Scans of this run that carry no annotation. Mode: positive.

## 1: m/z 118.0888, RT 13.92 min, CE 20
118.086 100

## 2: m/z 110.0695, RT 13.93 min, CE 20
82.053 100
83.061 80

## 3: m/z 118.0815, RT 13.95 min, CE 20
72.081 100

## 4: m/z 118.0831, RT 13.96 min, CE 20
118.086 100

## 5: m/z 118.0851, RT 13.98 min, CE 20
118.087 100

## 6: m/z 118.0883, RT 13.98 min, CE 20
118.086 100

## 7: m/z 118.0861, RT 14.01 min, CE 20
118.087 100

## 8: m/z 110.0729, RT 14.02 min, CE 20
83.060 100

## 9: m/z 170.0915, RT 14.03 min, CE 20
96.068 100

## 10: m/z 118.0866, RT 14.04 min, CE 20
118.086 100

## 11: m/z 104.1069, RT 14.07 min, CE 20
104.106 100

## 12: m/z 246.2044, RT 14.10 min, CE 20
88.075 37
246.206 100

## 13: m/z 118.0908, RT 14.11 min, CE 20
118.087 100

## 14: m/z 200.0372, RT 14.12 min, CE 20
98.976 100

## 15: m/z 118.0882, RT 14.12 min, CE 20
118.086 100

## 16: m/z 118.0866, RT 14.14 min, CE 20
118.086 100

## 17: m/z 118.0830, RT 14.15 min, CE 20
118.086 100

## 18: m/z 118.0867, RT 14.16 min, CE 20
118.087 100

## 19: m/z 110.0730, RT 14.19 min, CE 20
83.060 100
110.071 93

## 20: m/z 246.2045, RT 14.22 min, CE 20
70.065 22
246.206 100

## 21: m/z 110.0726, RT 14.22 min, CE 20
82.052 100

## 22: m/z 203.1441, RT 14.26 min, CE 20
70.065 100
71.061 36
101.009 26
116.070 71

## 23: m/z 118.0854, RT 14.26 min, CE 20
118.086 100

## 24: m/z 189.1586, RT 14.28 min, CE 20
84.080 100

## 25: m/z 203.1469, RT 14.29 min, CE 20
70.065 100
71.061 43
88.087 28
116.071 69
203.150 66

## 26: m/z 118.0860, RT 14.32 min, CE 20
118.086 100

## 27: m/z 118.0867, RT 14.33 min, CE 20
72.080 23
118.086 100

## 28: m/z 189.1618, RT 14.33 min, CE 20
84.080 100
130.085 68

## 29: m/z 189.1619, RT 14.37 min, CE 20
84.080 100
130.086 36
189.160 23

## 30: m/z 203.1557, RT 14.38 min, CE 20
70.065 100
71.061 48
88.088 28
116.070 56
133.097 14
158.128 14
172.108 18

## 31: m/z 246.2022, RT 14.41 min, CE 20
81.069 28
246.206 100

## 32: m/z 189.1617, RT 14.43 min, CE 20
84.081 100
130.087 39
189.158 22

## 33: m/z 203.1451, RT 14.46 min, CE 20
70.065 100
71.061 45
88.087 27
115.087 11
116.071 40
133.098 16
158.129 16

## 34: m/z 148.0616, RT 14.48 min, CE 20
84.045 100

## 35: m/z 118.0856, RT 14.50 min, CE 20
118.086 100

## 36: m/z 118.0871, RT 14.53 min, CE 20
118.086 100

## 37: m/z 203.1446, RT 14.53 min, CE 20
70.065 100
71.060 45
88.086 41
116.071 59
158.130 14

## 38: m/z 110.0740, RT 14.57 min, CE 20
83.060 100

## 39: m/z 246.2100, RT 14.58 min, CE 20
88.076 100

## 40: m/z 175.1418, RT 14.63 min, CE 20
84.080 100
130.086 45
175.144 22

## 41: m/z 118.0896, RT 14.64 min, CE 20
118.086 100

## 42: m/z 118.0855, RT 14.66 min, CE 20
118.086 100

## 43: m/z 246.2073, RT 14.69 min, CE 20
88.076 36
246.205 100

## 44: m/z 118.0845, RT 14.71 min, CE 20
118.087 100

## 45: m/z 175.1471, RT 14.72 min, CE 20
84.081 100
130.086 38
130.123 14
175.144 19

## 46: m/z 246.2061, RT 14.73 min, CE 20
88.076 39
246.207 100

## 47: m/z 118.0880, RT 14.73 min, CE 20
72.081 27
118.086 100

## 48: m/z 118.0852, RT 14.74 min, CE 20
118.086 100

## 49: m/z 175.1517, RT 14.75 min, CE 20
84.081 100
130.086 34
130.123 16

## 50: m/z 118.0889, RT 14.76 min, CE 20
118.086 100

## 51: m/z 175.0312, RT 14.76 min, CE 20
84.081 100
130.086 42
130.121 13

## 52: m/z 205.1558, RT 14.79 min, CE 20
70.065 100

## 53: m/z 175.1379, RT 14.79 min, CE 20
84.081 100
130.087 37

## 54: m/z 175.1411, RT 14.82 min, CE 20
84.080 100
130.086 30
175.143 19

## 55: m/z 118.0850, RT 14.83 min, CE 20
118.086 100

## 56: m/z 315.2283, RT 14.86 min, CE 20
315.232 100

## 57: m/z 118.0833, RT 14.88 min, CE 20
118.086 100

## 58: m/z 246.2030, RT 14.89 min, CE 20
88.075 24
246.205 100

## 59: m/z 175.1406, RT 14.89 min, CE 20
84.081 100
130.086 45
130.123 17
175.143 22

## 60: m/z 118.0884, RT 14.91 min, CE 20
118.086 100

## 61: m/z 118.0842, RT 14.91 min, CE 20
118.087 100

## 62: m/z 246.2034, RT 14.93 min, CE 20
228.193 18
246.205 100

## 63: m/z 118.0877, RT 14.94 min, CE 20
118.086 100

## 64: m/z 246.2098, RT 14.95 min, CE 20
246.205 100

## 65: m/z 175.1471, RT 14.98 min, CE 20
84.080 100

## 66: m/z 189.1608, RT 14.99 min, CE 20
84.081 100

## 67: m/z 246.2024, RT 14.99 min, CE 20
88.075 29
246.205 100

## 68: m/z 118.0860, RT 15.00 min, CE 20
118.086 100

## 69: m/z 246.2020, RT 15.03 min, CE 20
88.075 100

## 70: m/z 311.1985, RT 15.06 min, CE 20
311.200 100

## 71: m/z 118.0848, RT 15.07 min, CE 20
118.086 100

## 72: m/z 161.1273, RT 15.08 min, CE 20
84.080 100

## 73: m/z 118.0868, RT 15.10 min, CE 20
118.086 100

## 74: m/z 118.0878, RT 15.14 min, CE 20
118.086 100

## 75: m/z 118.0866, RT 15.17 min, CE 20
118.087 100

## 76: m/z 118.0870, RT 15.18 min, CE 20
118.086 100

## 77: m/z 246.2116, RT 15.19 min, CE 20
88.076 100

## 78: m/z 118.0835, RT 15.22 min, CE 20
118.086 100

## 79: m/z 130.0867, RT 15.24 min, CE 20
84.080 100

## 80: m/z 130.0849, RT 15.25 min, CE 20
84.081 100

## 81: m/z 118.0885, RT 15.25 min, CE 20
118.086 100

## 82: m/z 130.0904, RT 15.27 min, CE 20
84.081 100

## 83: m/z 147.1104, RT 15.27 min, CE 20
84.044 100

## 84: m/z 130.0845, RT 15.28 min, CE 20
84.081 100

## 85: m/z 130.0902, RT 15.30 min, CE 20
84.081 100

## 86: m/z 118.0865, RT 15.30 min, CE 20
118.086 100

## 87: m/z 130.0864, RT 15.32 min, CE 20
84.080 100

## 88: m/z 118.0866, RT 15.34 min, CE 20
118.086 100

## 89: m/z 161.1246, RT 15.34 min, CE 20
67.054 4
70.065 3
84.080 100
85.084 6
98.096 11
116.106 4
130.086 28
131.090 2
161.129 7

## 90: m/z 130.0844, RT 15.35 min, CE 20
84.081 100

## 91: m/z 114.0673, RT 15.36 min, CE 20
70.065 100

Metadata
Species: Homo sapiens
Instrument: Bruker Impact II QqTOF
Study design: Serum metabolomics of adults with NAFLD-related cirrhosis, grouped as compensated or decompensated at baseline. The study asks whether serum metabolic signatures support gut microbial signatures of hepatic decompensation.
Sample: clinical group: compensated NAFLD-related cirrhosis; method: HILIC; SeQuant ZIC-pHILIC Column; Bruker Impact II QqTOF; material: serum; chromatography: HILIC; SeQuant ZIC-pHILIC Column
Title: Cirrhosis-related metabolomics study
